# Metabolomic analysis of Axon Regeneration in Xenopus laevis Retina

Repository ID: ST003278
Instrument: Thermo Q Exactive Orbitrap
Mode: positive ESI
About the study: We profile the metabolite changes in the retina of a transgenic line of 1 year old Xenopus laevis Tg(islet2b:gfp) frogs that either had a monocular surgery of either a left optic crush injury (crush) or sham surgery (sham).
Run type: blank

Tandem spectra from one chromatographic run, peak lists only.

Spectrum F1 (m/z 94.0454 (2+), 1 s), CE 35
55.8295;0.28, 62.1739;0.28, 75.8020;0.28, 77.1952;0.38, 87.6587;1.00, 87.6617;0.40, 88.7624;0.33, 96.7497;0.42, 108.8091;0.32, 110.3326;0.30
113.2270;0.31, 115.3756;0.34, 131.4127;0.33, 158.3117;0.36, 158.6877;0.36, 158.8289;0.35, 164.6816;0.33, 174.0846;0.40

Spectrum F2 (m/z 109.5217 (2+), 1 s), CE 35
70.6155;0.47, 72.8086;0.43, 77.2431;0.41, 86.5062;0.55, 87.6533;1.00, 93.6026;0.46, 94.1512;0.49, 98.0139;0.46, 101.6159;0.47, 112.9671;0.94
121.2807;0.42, 146.6518;0.48, 159.0949;0.52, 168.6827;0.40, 177.7527;0.38, 186.5345;0.45, 191.4482;0.44, 195.8131;0.54

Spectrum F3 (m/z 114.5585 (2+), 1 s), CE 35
59.5219;0.02, 62.0245;0.06, 71.0298;1.00, 71.5299;0.10, 73.5324;0.06, 74.0607;0.02, 74.0971;0.06, 80.0349;0.23, 80.5353;0.02, 82.0143;0.05
82.5376;0.69, 83.0380;0.06, 91.5429;0.11, 94.0455;0.28, 94.5458;0.03, 100.0247;0.08, 114.5586;0.02, 123.0404;0.03

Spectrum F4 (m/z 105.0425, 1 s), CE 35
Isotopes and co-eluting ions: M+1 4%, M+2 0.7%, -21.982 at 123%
64.0165;1.00, 80.8943;0.02, 91.8614;0.02, 93.8928;0.02, 102.9417;0.02

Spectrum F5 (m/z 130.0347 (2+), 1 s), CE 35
65.9929;0.02, 71.9408;0.06, 74.9982;0.04, 77.5008;0.13, 86.5061;1.00, 87.0045;0.03, 87.0077;0.05, 89.0087;0.11, 95.5112;0.14, 98.0139;0.75
98.5123;0.02, 98.5156;0.05, 107.5293;0.02, 109.5218;0.33, 110.0235;0.03, 112.9670;0.76, 153.9931;0.13

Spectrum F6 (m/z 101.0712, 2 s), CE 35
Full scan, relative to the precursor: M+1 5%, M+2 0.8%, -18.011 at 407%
60.0451;1.00

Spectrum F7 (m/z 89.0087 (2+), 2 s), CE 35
57.0085;0.30, 61.9221;0.31, 63.1375;0.32, 72.0450;1.00, 74.8273;0.32, 93.9911;0.39, 94.0194;0.32, 95.4487;0.31, 99.2203;0.31, 108.5636;0.34
110.3775;0.43, 110.4806;0.29, 113.2316;0.35, 122.2230;0.39, 130.9771;0.38, 136.9331;0.29, 140.4008;0.39, 158.5090;0.40

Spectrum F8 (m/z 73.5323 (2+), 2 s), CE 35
74.0607;0.02, 74.0970;1.00

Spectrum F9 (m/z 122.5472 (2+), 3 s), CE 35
56.9655;1.00, 67.5105;0.07, 70.0132;0.13, 79.0184;0.65, 80.0348;0.09, 81.5211;0.09, 87.6567;0.04, 88.0236;0.42, 90.5263;0.42, 91.5430;0.09
99.5315;0.21, 100.0246;0.09, 100.0331;0.04, 100.0416;0.04, 102.0341;0.14, 111.0394;0.09, 118.0352;0.04, 122.5474;0.04

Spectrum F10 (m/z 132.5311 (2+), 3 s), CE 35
72.0814;0.73, 87.6556;0.24, 88.5036;0.74, 89.0025;0.78, 89.0049;0.17, 91.0546;0.22, 91.8634;0.26, 98.0077;0.28, 100.0113;0.63, 100.5103;0.58
112.0180;0.31, 115.9641;0.21, 116.9621;0.29, 117.9597;1.00, 118.9676;0.31, 135.9697;0.20, 140.9755;0.22, 158.9860;0.26

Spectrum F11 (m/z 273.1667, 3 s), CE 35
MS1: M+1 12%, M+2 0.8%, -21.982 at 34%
232.1093;0.01, 273.1667;1.00

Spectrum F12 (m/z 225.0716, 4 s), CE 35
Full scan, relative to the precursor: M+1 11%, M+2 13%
101.0086;0.24, 101.9501;0.03, 119.0190;0.92, 124.0243;0.18, 137.0293;0.17, 142.0347;1.00, 143.0187;0.03, 143.0359;0.03, 160.0453;0.17, 161.0293;0.47
161.0464;0.09, 165.0507;0.50, 179.0397;0.41, 183.0611;0.06, 184.0452;0.42, 184.0814;0.03, 202.0557;0.20, 225.0716;0.10

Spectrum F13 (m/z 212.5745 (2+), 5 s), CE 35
89.9068;0.42, 107.9170;0.02, 130.9328;1.00, 148.9433;0.78, 166.9538;0.08, 171.0989;0.06, 171.9592;0.56, 172.0866;0.09, 189.9697;0.04, 190.9900;0.03

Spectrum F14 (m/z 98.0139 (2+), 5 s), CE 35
52.2156;0.31, 54.9552;0.35, 60.3789;0.32, 63.2753;0.34, 69.1693;0.37, 70.2369;0.32, 73.2003;0.33, 73.4858;0.33, 77.0531;0.30, 77.0945;0.30
87.3780;0.36, 87.6569;0.59, 87.6619;0.50, 91.8630;1.00, 105.5673;0.33, 116.0339;0.35, 165.7693;0.33

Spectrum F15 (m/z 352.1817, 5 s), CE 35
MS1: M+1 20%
74.0970;1.00, 219.0566;0.08, 279.0928;0.43

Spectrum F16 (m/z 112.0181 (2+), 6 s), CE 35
61.4858;0.05, 69.0706;0.04, 70.0296;0.03, 70.0739;0.04, 71.0610;1.00, 87.6520;0.04, 87.6544;0.06, 91.8638;0.04, 94.0102;0.03, 94.0653;0.03
94.1037;0.03, 95.8577;0.03, 108.3464;0.03, 120.9138;0.03, 131.1709;0.03, 133.0039;0.03, 196.1328;0.03, 211.7590;0.04

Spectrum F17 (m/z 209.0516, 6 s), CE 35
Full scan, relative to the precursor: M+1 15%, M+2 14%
96.9722;0.02, 103.9831;0.07, 112.9669;0.06, 121.0165;0.03, 121.9935;0.22, 126.9987;0.07, 140.0038;0.09, 144.0323;0.06, 145.0092;1.00, 145.0354;0.05
153.9932;0.03, 163.0197;0.52, 167.0483;0.04, 168.0252;0.71, 168.0512;0.03, 186.0357;0.25, 187.0561;0.03, 209.0516;0.16

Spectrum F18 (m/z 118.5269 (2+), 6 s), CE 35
58.0659;0.19, 59.0498;0.03, 60.0451;1.00, 71.9410;0.02, 72.0450;0.06, 72.0815;0.04, 73.0483;0.04, 86.0353;0.02, 87.6519;0.02, 87.6546;0.03
100.1124;0.05, 112.9670;0.13, 153.9930;0.03

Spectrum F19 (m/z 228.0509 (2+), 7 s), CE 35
57.0707;0.08, 95.0860;0.10, 104.9926;1.00, 112.9670;0.09, 121.0167;0.12, 142.0347;0.10, 144.0325;0.10, 149.9871;0.15, 160.0452;0.05, 163.0197;0.06
164.0208;0.10, 165.0508;0.09, 175.1482;0.07, 187.0383;0.06, 205.0354;0.12, 216.5432;0.15, 219.0568;0.20, 228.0504;0.08

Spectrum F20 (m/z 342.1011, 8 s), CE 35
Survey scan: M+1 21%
301.0748;1.00, 319.0854;0.02, 342.1013;0.17

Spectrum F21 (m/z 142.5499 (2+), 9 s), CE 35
56.9655;0.38, 60.0451;0.09, 61.0079;0.04, 61.0291;0.22, 67.5105;0.06, 70.0132;0.21, 79.0184;0.94, 81.5210;0.21, 88.0236;0.55, 90.5263;1.00
99.5315;0.50, 100.0416;0.04, 102.0342;0.71, 102.0916;0.23, 109.0469;0.03, 111.0394;0.35, 111.5496;0.06, 122.5472;0.18

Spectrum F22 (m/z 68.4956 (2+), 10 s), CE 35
61.7335;0.45, 62.1675;0.46, 65.3735;0.43, 71.6192;0.48, 79.4019;0.54, 79.4292;0.40, 80.9900;0.46, 87.6554;1.00, 88.5375;0.52, 91.8620;0.93
94.1026;0.56, 103.2057;0.49, 114.1681;0.45, 115.8911;0.46, 136.8867;0.49

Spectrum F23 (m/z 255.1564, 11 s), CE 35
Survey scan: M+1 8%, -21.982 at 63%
57.0706;0.03, 90.9771;0.06, 104.9926;0.12, 113.9512;0.02, 130.9773;0.06, 131.9613;0.09, 148.9878;0.03, 149.9718;0.10, 153.9932;0.02, 154.9772;0.18
172.9877;0.50, 190.9983;0.44, 196.0036;0.12, 213.1095;0.02, 214.0143;0.62, 214.1339;0.02, 233.0449;0.04, 255.1563;1.00

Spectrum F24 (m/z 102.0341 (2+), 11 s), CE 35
60.0451;1.00, 61.0291;0.86, 61.0404;0.32, 61.0422;0.16, 61.0485;0.93, 74.0971;0.02

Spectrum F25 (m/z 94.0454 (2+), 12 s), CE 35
54.3522;0.43, 58.1943;0.43, 58.8901;0.46, 63.3651;0.47, 69.3666;0.44, 70.3075;0.49, 71.7289;0.45, 75.4218;0.46, 78.3293;0.48, 87.6583;1.00
87.6611;0.63, 94.0456;0.58, 110.3470;0.54, 131.1139;0.50, 131.1840;0.51, 141.7463;0.53, 178.3418;0.47, 187.0844;0.46

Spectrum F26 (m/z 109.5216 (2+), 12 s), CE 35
62.1647;0.13, 62.8559;0.12, 71.9408;0.14, 86.5061;0.54, 87.6523;0.24, 89.0087;0.13, 93.9884;0.12, 95.5113;0.13, 98.0139;0.43, 109.5218;0.19
112.9670;1.00, 130.9774;0.25, 130.9856;0.12, 153.9929;0.13, 158.4604;0.11, 159.4577;0.11, 162.5587;0.12, 197.2188;0.16

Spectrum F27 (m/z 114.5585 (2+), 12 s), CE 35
59.5218;0.03, 62.0244;0.08, 71.0297;1.00, 71.5299;0.10, 73.5323;0.07, 74.0606;0.05, 74.0970;0.16, 80.0349;0.24, 82.0143;0.05, 82.5376;0.80
83.0380;0.10, 91.5428;0.12, 94.0455;0.40, 94.5458;0.05, 100.0246;0.11, 103.5608;0.04, 118.0350;0.03, 123.0404;0.05

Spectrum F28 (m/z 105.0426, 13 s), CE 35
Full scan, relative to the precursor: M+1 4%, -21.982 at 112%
62.0175;0.03, 64.0164;1.00, 94.0506;0.03, 94.0550;0.03, 94.0954;0.03

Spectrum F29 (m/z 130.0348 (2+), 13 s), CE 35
65.9930;0.02, 71.9408;0.07, 74.9981;0.05, 77.5008;0.13, 86.5061;0.95, 87.0078;0.05, 89.0087;0.11, 95.5112;0.14, 98.0139;0.71, 98.5156;0.05
107.0190;0.03, 107.5293;0.02, 109.5218;0.34, 110.0234;0.03, 112.9669;1.00, 113.9703;0.03, 119.0370;0.02, 153.9931;0.17

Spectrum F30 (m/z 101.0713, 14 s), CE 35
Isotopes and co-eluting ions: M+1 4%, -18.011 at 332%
60.0451;1.00
